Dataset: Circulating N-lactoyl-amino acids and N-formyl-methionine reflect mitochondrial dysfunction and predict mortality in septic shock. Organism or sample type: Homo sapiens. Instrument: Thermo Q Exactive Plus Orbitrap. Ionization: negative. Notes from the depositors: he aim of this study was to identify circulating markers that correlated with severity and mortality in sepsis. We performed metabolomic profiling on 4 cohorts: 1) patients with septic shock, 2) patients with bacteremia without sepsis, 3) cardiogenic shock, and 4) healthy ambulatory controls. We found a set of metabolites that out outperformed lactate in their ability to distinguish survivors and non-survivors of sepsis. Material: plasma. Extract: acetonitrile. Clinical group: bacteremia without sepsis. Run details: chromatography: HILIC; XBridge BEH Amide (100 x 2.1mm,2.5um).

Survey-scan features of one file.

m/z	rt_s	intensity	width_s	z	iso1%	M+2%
157.994	409	4.0e4	23	-	-	-
227.202	409	3.8e4	20	-	-	-
607.132	409	3.5e4	7	-	-	-
389.061	410	5.9e5	14	-	-	-
433.014	410	3.1e5	17	1	14	-
665.085	410	1.8e5	11	1	27	-
331.078	410	9.5e4	5	-	-	-
725.014	410	7.2e4	9	-	-	-
145.014	410	7.1e4	9	-	-	-
118.942	410	6.7e4	18	-	-	-
130.087	410	6.5e4	39	-	-	-
957.174	410	5.9e4	6	-	-	-
995.121	410	5.7e4	5	-	-	-
242.985	410	5.0e4	179	-	-	-
719.096	410	4.9e4	9	-	-	-
779.027	410	4.4e4	9	-	-	-
159.030	410	3.3e4	14	-	-	-
250.987	410	3.3e4	15	-	-	-
92.035	412	7.4e5	124	-	-	-
129.019	412	3.6e5	9	-	-	-
305.063	412	2.6e5	5	-	-	-
219.014	412	1.1e5	6	-	-	-
235.046	412	1.1e5	7	-	-	-
158.993	412	9.8e4	7	-	-	-
431.016	412	7.1e4	11	-	-	-
407.089	412	6.1e4	5	-	-	-
801.010	412	4.4e4	11	-	-	-
527.023	412	3.9e4	11	-	-	-
105.019	412	3.9e4	55	-	-	-
704.035	412	3.8e4	8	-	-	-
84.009	412	3.6e4	24	-	-	-
87.009	413	3.1e5	12	-	-	-
272.071	413	2.0e5	12	-	-	-
126.017	413	1.0e5	264	-	-	-
401.069	413	9.0e4	6	-	-	-
115.004	413	7.6e4	60	-	-	-
224.073	413	7.4e4	5	-	-	-
280.043	413	7.4e4	6	-	-	-
92.975	413	3.8e4	62	-	-	-
100.010	413	3.1e4	17	-	-	-
449.152	414	7.8e5	6	1	18	-
85.030	414	2.2e5	18	-	-	-
74.025	414	8.3e4	7	-	-	-
105.047	414	6.9e4	445	-	-	-
181.045	414	5.6e4	8	-	-	-
254.061	414	3.4e4	5	-	-	-
822.991	414	3.0e4	8	-	-	-
147.030	415	6.4e5	17	1	6	-
191.027	415	2.0e5	24	-	-	-
294.993	415	1.7e5	23	-	-	-
293.998	415	6.5e4	16	-	-	-
191.034	415	4.5e4	22	-	-	-
291.144	415	4.3e4	7	-	-	-
120.057	415	4.2e4	257	-	-	-
191.048	415	4.0e4	14	-	-	-
190.990	415	3.9e4	23	-	-	-
709.048	415	3.8e4	14	-	-	-
785.042	415	3.8e4	12	-	-	-
807.023	415	3.1e4	10	-	-	-
392.131	416	1.4e5	6	-	-	-
261.073	416	1.0e5	22	-	-	-
351.021	416	5.6e4	17	-	-	-
291.135	416	4.9e4	11	-	-	-
476.989	416	4.6e4	42	-	-	-
763.060	416	4.1e4	11	-	-	-
161.009	416	3.7e4	24	-	-	-
503.162	416	3.7e4	7	-	-	-
125.024	416	3.2e4	29	-	-	-
417.163	416	3.1e4	6	-	-	-
448.989	418	1.8e5	30	1	15	-
357.029	418	1.7e5	14	1	17	-
247.057	418	1.4e5	8	-	-	-
196.976	418	1.1e5	11	-	-	-
88.041	418	1.1e5	141	-	-	-
190.932	418	7.2e4	11	-	-	-
199.170	418	5.4e4	268	-	-	-
114.980	418	5.0e4	313	-	-	-
191.005	418	3.8e4	18	-	-	-
563.183	418	3.8e4	7	-	-	-
293.135	418	3.2e4	8	-	-	-
191.056	418	3.1e4	158	-	-	-
74.033	418	3.0e4	11	-	-	-
146.046	419	2.6e5	106	-	-	-
316.045	419	2.5e5	51	1	16	-
455.007	419	9.3e4	27	-	-	-
515.018	419	6.5e4	15	-	-	-
439.032	419	6.1e4	16	-	-	-
191.039	419	5.1e4	23	-	-	-
229.046	419	4.9e4	10	-	-	-
300.004	419	4.5e4	23	-	-	-
590.930	419	4.1e4	27	-	-	-
194.027	419	3.9e4	25	-	-	-
552.977	419	3.6e4	12	-	-	-
98.974	419	3.6e4	167	-	-	-
220.887	419	3.3e4	91	-	-	-
133.014	420	7.4e5	86	1	6	-
341.999	420	5.9e5	30	-	-	-
87.009	420	2.9e5	5	-	-	-
143.916	420	1.1e5	66	-	-	-
470.971	420	1.1e5	29	-	-	-
200.945	420	6.7e4	20	-	-	-
346.089	420	6.6e4	5	-	-	-
152.047	420	3.8e4	67	-	-	-
80.012	420	3.5e4	47	-	-	-
256.236	420	3.1e4	70	-	-	-
253.032	421	1.5e5	15	-	-	-
122.025	421	1.3e5	72	-	-	-
248.023	421	4.1e4	52	-	-	-
209.030	422	2.8e5	53	1	9	-
74.025	422	9.2e4	145	-	-	-
313.172	422	4.6e4	10	-	-	-
141.012	422	3.9e4	13	-	-	-
613.019	422	3.6e4	10	-	-	-
240.007	422	3.0e4	21	-	-	-
260.998	424	6.0e5	17	1	5	8
120.012	424	5.1e5	22	-	-	-
411.043	424	1.8e5	31	1	13	-
336.993	424	1.4e5	15	-	-	-
151.984	424	1.2e5	20	-	-	-
137.036	424	9.6e4	62	-	-	-
126.905	424	8.5e4	149	-	-	-
74.007	424	6.6e4	21	-	-	-
276.972	424	6.3e4	17	-	-	-
591.036	424	6.2e4	10	-	-	-
569.054	424	5.9e4	10	-	-	-
307.152	424	5.6e4	11	-	-	-
553.089	424	4.4e4	9	-	-	-
140.012	424	4.1e4	35	-	-	-
102.056	424	4.0e4	69	-	-	-
117.997	424	2.9e4	19	-	-	-
300.991	425	1.1e5	20	-	-	-
240.015	425	8.4e4	20	-	-	-
191.108	425	7.4e4	22	-	-	-
575.071	425	4.9e4	9	-	-	-
501.022	425	3.6e4	9	-	-	-
382.994	425	3.4e4	24	-	-	-
73.030	426	5.3e5	103	-	-	-
358.975	426	1.3e5	25	-	-	-
118.999	426	4.3e4	81	-	-	-
240.051	426	4.1e4	5	-	-	-
302.052	427	3.2e5	6	-	-	-
343.003	427	1.1e5	25	-	-	-
380.958	427	8.9e4	20	-	-	-
349.089	428	1.4e5	6	-	-	-
103.004	428	4.8e4	138	-	-	-
418.111	428	3.5e4	5	-	-	-
296.038	430	2.5e5	42	-	-	-
722.708	430	1.6e5	9	2	59	-
406.110	430	7.1e4	5	-	-	-
94.981	431	4.3e5	21	-	-	-
221.060	431	1.8e5	15	-	-	-
723.708	431	1.3e5	10	2	61	-
701.712	431	3.3e4	6	-	-	-
568.947	431	3.2e4	25	-	-	-
368.059	435	7.5e4	15	-	-	-
141.023	435	3.4e4	26	-	-	-
194.103	436	2.5e5	11	1	8	-
203.067	437	1.1e5	99	-	-	-
163.025	437	5.4e4	148	-	-	-
240.001	437	3.8e4	45	-	-	-
144.030	437	3.1e4	177	-	-	-
165.040	440	3.0e5	147	-	-	-
100.986	440	2.2e5	308	-	-	-
191.011	440	1.1e5	53	-	-	-
149.045	440	4.2e4	97	-	-	-
204.971	442	1.3e5	72	-	-	-
220.945	443	7.6e4	58	-	-	-
286.974	445	5.8e4	57	-	-	-
273.891	445	3.3e4	66	-	-	-
167.021	446	1.7e5	94	-	-	-
196.983	446	4.0e4	271	-	-	-
274.141	447	4.4e4	10	-	-	-
216.919	447	4.2e4	112	-	-	-
132.030	450	3.7e5	168	-	-	-
665.215	451	4.2e4	6	-	-	-
144.975	451	3.8e4	292	-	-	-
201.136	454	2.5e5	11	1	10	-
182.989	454	4.1e4	223	-	-	-
190.932	455	3.1e4	15	-	-	-
180.952	456	4.4e4	106	-	-	-
262.955	461	8.2e4	58	-	-	-
342.895	461	6.0e4	46	-	-	-
433.025	461	5.9e4	56	-	-	-
446.964	461	4.4e4	47	-	-	-
402.917	461	4.2e4	46	-	-	-
136.962	461	3.8e4	111	-	-	-
320.914	463	7.5e4	50	-	-	-
344.959	463	3.6e4	52	-	-	-
396.909	463	3.0e4	28	-	-	-
260.976	464	3.9e5	58	-	-	-
246.981	464	1.9e5	68	-	-	-
364.961	464	1.3e5	48	-	-	-
118.951	464	8.3e4	219	-	-	-
238.911	464	5.9e4	43	-	-	-
200.955	465	8.9e4	55	-	-	-
305.023	465	5.5e4	56	-	-	-
177.040	466	4.1e4	395	-	-	-
456.847	466	3.8e4	38	-	-	-
336.888	468	9.8e4	104	-	-	-
294.906	468	3.0e4	41	-	-	-
